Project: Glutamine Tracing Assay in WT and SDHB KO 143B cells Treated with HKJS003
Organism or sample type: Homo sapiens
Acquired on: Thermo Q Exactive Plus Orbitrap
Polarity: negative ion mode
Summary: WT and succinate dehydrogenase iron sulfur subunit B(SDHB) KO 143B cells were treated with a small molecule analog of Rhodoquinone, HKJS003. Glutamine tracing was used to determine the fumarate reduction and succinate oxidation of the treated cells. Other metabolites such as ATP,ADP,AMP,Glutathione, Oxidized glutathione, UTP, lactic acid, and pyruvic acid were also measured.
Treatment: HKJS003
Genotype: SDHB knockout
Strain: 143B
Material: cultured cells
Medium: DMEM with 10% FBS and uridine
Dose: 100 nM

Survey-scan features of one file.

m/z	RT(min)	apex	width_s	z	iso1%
212.094	3.37	8.2e4	26	-	-
158.046	3.37	7.6e4	6	-	-
158.071	3.37	6.8e4	13	-	-
174.078	3.37	5.8e4	7	-	-
159.030	3.37	4.6e4	9	-	-
226.073	3.37	4.5e4	6	-	-
255.101	3.37	4.4e4	12	-	-
165.077	3.39	2.5e5	18	-	-
238.108	3.39	1.3e5	62	-	-
76.003	3.39	9.5e4	10	-	-
146.027	3.42	5.6e4	18	-	-
115.075	3.44	3.6e5	10	-	-
137.082	3.47	4.8e4	18	-	-
227.053	3.49	1.1e5	22	-	-
188.057	3.49	6.5e4	6	-	-
237.089	3.49	5.9e4	6	-	-
115.014	3.49	5.3e4	6	-	-
147.030	3.49	5.0e4	6	-	-
230.105	3.49	4.8e4	16	-	-
227.550	3.49	4.4e4	29	-	-
377.137	3.52	5.3e4	32	1	13
455.115	3.52	2.4e5	43	-	-
252.088	3.54	6.8e4	22	-	-
476.094	3.54	4.4e4	25	-	-
376.134	3.57	2.7e5	44	-	-
456.106	3.59	8.4e4	37	-	-
129.091	3.61	3.5e5	12	-	-
139.075	3.61	8.0e4	15	-	-
218.103	3.64	1.4e5	29	-	-
136.051	3.66	2.4e5	9	-	-
137.035	3.69	2.5e5	23	-	-
210.078	3.69	1.3e5	19	-	-
225.089	3.69	1.1e5	3	-	-
228.089	3.69	7.9e4	3	-	-
164.082	3.69	7.1e4	19	-	-
204.089	3.69	6.9e4	39	-	-
142.040	3.69	6.6e4	7	-	-
93.045	3.69	5.8e4	22	-	-
242.105	3.69	4.9e4	7	-	-
224.094	3.69	4.7e4	6	-	-
193.072	3.69	4.5e4	6	-	-
176.046	3.69	4.3e4	13	-	-
248.998	3.71	1.0e5	13	-	-
203.093	3.71	6.1e4	12	-	-
87.044	3.76	2.9e5	408	-	-
183.010	3.78	4.6e4	95	-	-
136.051	3.83	2.0e5	12	-	-
191.082	3.83	1.6e5	22	-	-
162.078	3.83	5.4e4	18	-	-
107.037	3.83	5.0e4	9	-	-
178.061	3.83	4.6e4	7	-	-
138.055	3.86	6.4e4	15	-	-
76.003	3.86	6.3e4	7	-	-
94.003	3.86	4.3e4	9	-	-
150.055	3.88	3.1e5	15	1	11
75.007	3.91	3.4e5	10	-	-
122.024	3.91	1.3e5	25	-	-
108.044	3.91	4.5e4	118	-	-
196.062	3.91	4.3e4	23	-	-
173.118	3.93	5.3e4	87	-	-
198.954	3.93	4.5e4	127	-	-
136.050	3.98	2.0e5	9	-	-
204.066	3.98	7.8e4	15	-	-
396.146	3.98	4.9e4	91	-	-
130.094	3.98	4.4e4	54	-	-
252.088	4.05	1.3e5	19	-	-
162.959	4.08	1.3e5	114	-	-
137.986	4.08	5.0e4	51	-	-
195.997	4.08	4.9e4	12	-	-
172.994	4.08	4.8e4	15	-	-
162.022	4.10	5.9e4	19	-	-
255.222	4.10	4.4e4	71	-	-
129.091	4.13	3.3e5	7	-	-
192.033	4.13	2.2e5	20	-	-
151.012	4.13	9.0e4	15	-	-
206.046	4.15	5.5e4	143	-	-
410.162	4.15	4.5e4	105	-	-
204.913	4.17	5.2e4	85	-	-
228.932	4.20	8.2e4	61	-	-
139.975	4.25	8.7e4	279	-	-
158.045	4.25	8.4e4	25	-	-
188.939	4.25	4.5e4	54	-	-
289.102	4.25	1.1e5	24	1	22
154.946	4.27	5.4e4	63	-	-
174.078	4.27	4.8e4	7	-	-
249.063	4.28	4.4e4	10	-	-
260.094	4.30	6.4e4	13	-	-
129.091	4.32	3.5e5	9	-	-
236.060	4.32	6.8e4	19	-	-
135.067	4.34	5.3e4	15	-	-
162.030	4.34	4.7e4	15	-	-
132.011	4.37	1.1e5	17	-	-
305.079	4.37	5.9e4	14	-	-
277.018	4.37	2.7e5	9	1	14
110.975	4.39	1.8e5	15	-	-
76.003	4.39	1.2e5	13	-	-
115.014	4.39	6.1e4	10	-	-
158.071	4.39	5.2e4	17	-	-
185.046	4.39	4.8e4	7	-	-
75.007	4.42	3.5e5	126	-	-
105.045	4.42	2.7e5	20	-	-
136.051	4.42	2.7e5	7	-	-
161.082	4.42	9.6e4	20	-	-
228.089	4.42	7.3e4	13	-	-
120.019	4.42	7.3e4	13	-	-
155.035	4.42	5.6e4	6	-	-
214.073	4.42	5.4e4	12	-	-
188.093	4.42	4.5e4	7	-	-
169.051	4.42	4.5e4	13	-	-
101.018	4.42	4.4e4	90	-	-
84.008	4.44	2.8e5	31	-	-
133.065	4.44	5.3e4	165	-	-
94.992	4.44	4.4e4	27	-	-
256.059	4.47	7.4e4	23	-	-
530.280	4.47	1.0e5	20	-	-
438.218	4.49	1.6e5	17	-	-
544.296	4.49	8.5e4	20	-	-
180.989	4.49	5.5e4	189	-	-
254.080	4.49	4.7e4	17	-	-
461.194	4.49	4.5e4	15	-	-
146.081	4.51	3.6e5	23	-	-
322.077	4.51	3.2e5	23	-	-
400.055	4.51	8.1e4	19	1	19
321.081	4.51	7.0e4	20	-	-
144.029	4.51	6.7e4	27	-	-
302.060	4.51	4.4e4	24	-	-
459.197	4.52	2.2e5	17	-	-
445.200	4.52	8.8e4	13	1	19
244.100	4.52	7.8e4	18	-	-
94.037	4.54	5.6e4	22	-	-
303.081	4.56	2.9e5	21	-	-
105.988	4.56	2.0e5	97	-	-
318.029	4.56	1.8e5	22	-	-
262.067	4.56	1.8e5	25	-	-
218.114	4.56	1.7e5	14	-	-
168.066	4.56	1.5e5	14	-	-
204.088	4.56	8.1e4	33	-	-
156.056	4.56	6.2e4	9	-	-
558.311	4.57	5.7e4	21	-	-
460.200	4.57	4.7e4	16	-	-
136.051	4.59	3.1e5	17	-	-
172.062	4.59	1.8e5	9	-	-
189.078	4.59	1.8e5	48	-	-
202.073	4.59	1.3e5	49	-	-
108.038	4.59	1.1e5	23	-	-
214.073	4.59	9.4e4	6	-	-
219.101	4.59	9.0e4	29	-	-
196.062	4.59	7.5e4	4	-	-
164.082	4.59	6.7e4	42	-	-
162.078	4.59	6.4e4	23	-	-
158.071	4.59	6.3e4	7	-	-
104.024	4.59	6.2e4	22	-	-
174.078	4.59	6.1e4	16	-	-
147.030	4.59	5.7e4	4	-	-
211.073	4.59	4.9e4	6	-	-
199.062	4.59	4.7e4	6	-	-
218.068	4.59	4.3e4	10	-	-
229.135	4.61	1.4e5	29	1	19
196.072	4.61	9.7e4	22	-	-
392.069	4.61	8.4e4	19	1	13
481.179	4.61	6.4e4	17	-	-
429.191	4.61	4.9e4	19	-	-
218.081	4.61	4.3e4	7	-	-
101.060	4.63	2.8e5	16	-	-
228.127	4.63	2.3e5	28	-	-
82.953	4.63	1.7e5	14	-	-
117.019	4.66	6.3e4	13	-	-
84.950	4.66	5.6e4	12	-	-
190.036	4.68	1.2e5	17	-	-
152.046	4.68	9.8e4	35	-	-
255.101	4.68	5.9e4	6	-	-
185.111	4.73	5.1e4	168	-	-
116.927	4.76	3.6e5	16	-	-
148.006	4.76	6.8e4	16	-	-
162.030	4.76	4.7e4	20	-	-
166.017	4.78	3.3e5	17	-	-
133.040	4.78	1.3e5	35	-	-
140.046	4.78	6.9e4	30	-	-
191.057	4.78	5.9e4	39	-	-
242.105	4.78	4.5e4	32	-	-
484.156	4.78	4.4e4	10	1	25
136.051	4.80	2.6e5	4	-	-
130.050	4.80	2.4e5	22	-	-
76.003	4.80	2.2e5	7	-	-
93.008	4.80	1.7e5	40	-	-
182.053	4.80	1.3e5	12	-	-
117.020	4.80	6.6e4	6	-	-
115.014	4.80	6.1e4	16	-	-
163.039	4.80	5.2e4	22	-	-
187.097	4.80	5.1e4	22	-	-
178.017	4.80	4.8e4	10	-	-
235.072	4.81	1.0e5	15	-	-
122.035	4.83	3.3e5	42	-	-
84.008	4.83	2.7e5	23	-	-
110.024	4.83	2.6e5	9	-	-
175.062	4.83	2.0e5	24	-	-
198.078	4.83	2.0e5	35	-	-
146.045	4.83	1.8e5	16	-	-
108.019	4.83	1.8e5	46	-	-
173.082	4.83	1.4e5	33	-	-
210.078	4.83	1.1e5	33	-	-
200.094	4.83	9.1e4	42	-	-
94.003	4.83	8.2e4	14	-	-
196.062	4.83	8.2e4	23	-	-
138.030	4.83	7.6e4	58	-	-
139.050	4.83	7.5e4	56	-	-
166.061	4.83	7.2e4	59	-	-
156.056	4.83	7.1e4	16	-	-
137.966	4.83	6.6e4	122	-	-
158.071	4.83	6.4e4	27	-	-
211.073	4.83	6.1e4	17	-	-
158.035	4.83	4.9e4	26	-	-
182.046	4.83	4.8e4	10	-	-
378.061	4.83	4.5e4	19	-	-
176.057	4.83	4.4e4	16	-	-
133.051	4.85	3.1e5	35	-	-
150.066	4.85	2.9e5	36	-	-
186.078	4.85	2.7e5	58	-	-
147.067	4.85	2.3e5	56	-	-
216.088	4.85	1.6e5	24	-	-
173.046	4.85	1.6e5	32	-	-
164.064	4.85	1.5e5	16	-	-
146.035	4.85	1.4e5	24	-	-
187.062	4.85	1.4e5	26	-	-
160.051	4.85	1.2e5	26	-	-
184.062	4.85	1.2e5	23	-	-
214.073	4.85	9.1e4	23	-	-
153.030	4.85	9.1e4	19	-	-
228.089	4.85	8.6e4	22	-	-
212.094	4.85	8.3e4	40	-	-
174.066	4.85	8.0e4	24	-	-
191.093	4.85	7.7e4	33	-	-
135.067	4.85	7.7e4	30	-	-
281.019	4.85	7.2e4	19	-	-
140.071	4.85	6.4e4	23	-	-
151.050	4.85	6.2e4	35	-	-
179.057	4.85	6.2e4	9	-	-
213.078	4.85	6.1e4	38	-	-
188.057	4.85	5.7e4	24	-	-
126.055	4.85	5.6e4	183	-	-
155.035	4.85	5.4e4	13	-	-
327.045	4.85	5.2e4	16	-	-
126.030	4.85	5.1e4	17	-	-
151.062	4.85	4.7e4	24	-	-
199.062	4.85	4.5e4	9	-	-
425.121	4.86	9.6e4	10	-	-
556.242	4.88	1.6e5	16	-	-
434.142	4.88	8.4e4	11	-	-
282.040	4.88	4.6e4	10	-	-
306.076	4.88	4.5e4	19	-	-
570.258	4.88	1.3e5	19	1	21
617.185	4.88	4.8e4	11	-	-
133.991	4.90	3.6e5	49	-	-
136.990	4.90	3.3e5	27	-	-
200.056	4.90	3.0e5	17	-	-
236.096	4.90	1.4e5	147	-	-
152.034	4.90	1.2e5	14	-	-
144.066	4.90	1.0e5	22	-	-
135.011	4.90	9.3e4	43	-	-
244.059	4.90	7.6e4	14	-	-
112.016	4.90	5.1e4	10	-	-
99.044	4.90	5.1e4	59	-	-
119.975	4.90	5.0e4	36	-	-
541.223	4.90	1.8e5	15	1	30
430.123	4.90	1.7e5	13	1	22
495.118	4.90	1.2e5	10	1	25
110.024	4.92	3.4e5	10	-	-
351.133	4.92	1.2e5	18	1	27
204.064	4.92	1.1e5	23	-	-
509.114	4.92	7.5e4	14	1	29
145.086	4.92	5.3e4	20	-	-
385.071	4.92	5.2e4	7	-	-
481.195	4.92	4.8e4	17	-	-
108.044	4.92	4.7e4	16	-	-
126.019	4.92	4.4e4	6	-	-
583.270	4.93	2.5e5	16	1	31
413.168	4.93	5.4e4	17	1	22
165.068	4.95	1.1e5	14	-	-
140.034	4.95	8.5e4	20	-	-
452.106	4.95	8.0e4	16	-	-
72.008	4.95	5.7e4	26	-	-
94.992	4.95	4.6e4	12	-	-
245.066	4.95	1.1e5	16	-	-
454.150	4.95	6.4e4	17	-	-
213.089	4.97	1.6e5	24	-	-
116.024	4.97	1.1e5	33	-	-
108.056	4.97	1.1e5	35	-	-
201.078	4.97	1.1e5	24	-	-
289.068	4.97	1.0e5	14	-	-
308.063	4.97	9.6e4	17	-	-
164.082	4.97	9.3e4	11	-	-
119.060	4.97	9.1e4	26	-	-
150.030	4.97	8.7e4	56	-	-
169.051	4.97	7.9e4	14	-	-
117.019	4.97	7.7e4	9	-	-
326.125	4.97	6.7e4	17	-	-
162.078	4.97	6.7e4	30	-	-
178.061	4.97	6.1e4	32	-	-
425.014	4.97	5.9e4	17	-	-
188.093	4.97	5.8e4	23	-	-
229.084	4.97	5.3e4	24	-	-
142.050	4.99	8.1e4	26	-	-
338.037	4.99	5.2e4	23	-	-
305.037	5.04	1.4e5	24	-	-
185.111	5.04	4.5e4	22	-	-
249.049	5.09	8.8e4	25	-	-
108.044	5.09	5.0e4	17	-	-
89.015	5.12	1.2e5	6	-	-
206.046	5.12	7.0e4	9	-	-
126.030	5.12	4.8e4	16	-	-
124.039	5.14	5.2e4	22	-	-
91.039	5.16	3.4e5	17	-	-
160.061	5.16	2.4e5	20	-	-
189.057	5.16	1.5e5	13	-	-
127.075	5.16	7.6e4	185	-	-
146.054	5.16	6.6e4	6	-	-
188.939	5.16	5.8e4	17	-	-
204.913	5.16	5.6e4	17	-	-
183.138	5.16	5.3e4	12	-	-
162.959	5.19	1.8e5	20	-	-
228.932	5.19	8.7e4	14	-	-
77.968	5.19	5.6e4	13	-	-
78.966	5.19	4.9e4	12	-	-
169.086	5.19	4.6e4	17	-	-
72.008	5.19	4.4e4	10	-	-
288.986	5.21	2.6e5	16	-	-
292.140	5.21	8.6e4	23	-	-
269.979	5.21	8.3e4	12	-	-
133.030	5.21	7.8e4	9	-	-
114.023	5.21	7.4e4	12	-	-
153.091	5.21	6.6e4	65	-	-
78.958	5.21	6.2e4	7	-	-
174.001	5.21	5.8e4	9	-	-
144.110	5.21	5.7e4	42	-	-
157.126	5.21	4.7e4	9	-	-
311.179	5.21	4.6e4	6	-	-
221.012	5.24	1.5e5	11	-	-
97.110	5.24	7.4e4	9	-	-
159.102	5.24	5.1e4	6	-	-
178.933	5.24	4.4e4	6	-	-
115.020	5.26	2.4e5	16	-	-
117.019	5.26	9.3e4	12	-	-
122.966	5.26	8.5e4	39	-	-
287.990	5.26	8.1e4	14	-	-
226.083	5.26	7.9e4	18	-	-
270.976	5.28	3.0e5	14	-	-
71.012	5.28	2.5e5	20	-	-
146.045	5.28	2.2e5	13	-	-
192.997	5.28	1.6e5	17	-	-
194.939	5.28	7.2e4	37	-	-
241.181	5.28	5.1e4	7	-	-
136.051	5.31	2.5e5	9	-	-
158.035	5.31	7.1e4	7	-	-
107.037	5.31	6.6e4	7	-	-
242.104	5.31	6.3e4	4	-	-
223.073	5.31	6.1e4	4	-	-
220.101	5.31	4.7e4	5	-	-
121.028	5.36	3.3e5	129	-	-
103.039	5.36	1.6e5	66	-	-
215.064	5.38	2.5e5	17	-	-
283.164	5.38	2.1e5	16	-	-
276.044	5.38	9.1e4	11	-	-
410.162	5.38	6.0e4	17	-	-
134.972	5.38	5.9e4	12	-	-
188.077	5.38	5.0e4	13	-	-
89.028	5.40	1.2e5	12	-	-
77.968	5.40	6.7e4	10	-	-
168.049	5.40	6.0e4	88	-	-
170.079	5.43	1.1e5	17	-	-
119.060	5.43	7.1e4	6	-	-
157.076	5.43	6.4e4	14	-	-
174.067	5.43	6.3e4	10	-	-
155.070	5.43	5.5e4	13	-	-
323.157	5.43	5.3e4	10	-	-
136.050	5.45	3.6e5	4	-	-
101.060	5.45	3.1e5	48	-	-
117.019	5.45	8.3e4	6	-	-
115.014	5.45	5.0e4	7	-	-
78.958	5.45	4.6e4	20	-	-
145.086	5.45	4.4e4	16	-	-
185.111	5.45	4.3e4	19	-	-
219.077	5.48	2.7e5	19	-	-
133.065	5.48	5.2e4	14	-	-
142.050	5.48	5.2e4	16	-	-
284.161	5.48	4.6e4	14	-	-
235.953	5.50	1.7e5	68	-	-
304.053	5.50	1.1e5	19	-	-
287.090	5.50	7.5e4	20	-	-
113.060	5.50	6.1e4	23	-	-
174.954	5.50	5.0e4	9	-	-
117.019	5.52	1.0e5	4	-	-
172.142	5.52	6.3e4	129	-	-
217.083	5.55	1.6e5	19	-	-
173.957	5.55	6.6e4	16	-	-
268.058	5.55	5.5e4	13	-	-
309.072	5.55	6.4e4	17	-	-
134.042	5.57	6.1e4	7	-	-
130.094	5.57	5.4e4	9	-	-
124.039	5.57	4.5e4	19	-	-
134.042	5.60	1.0e5	9	-	-
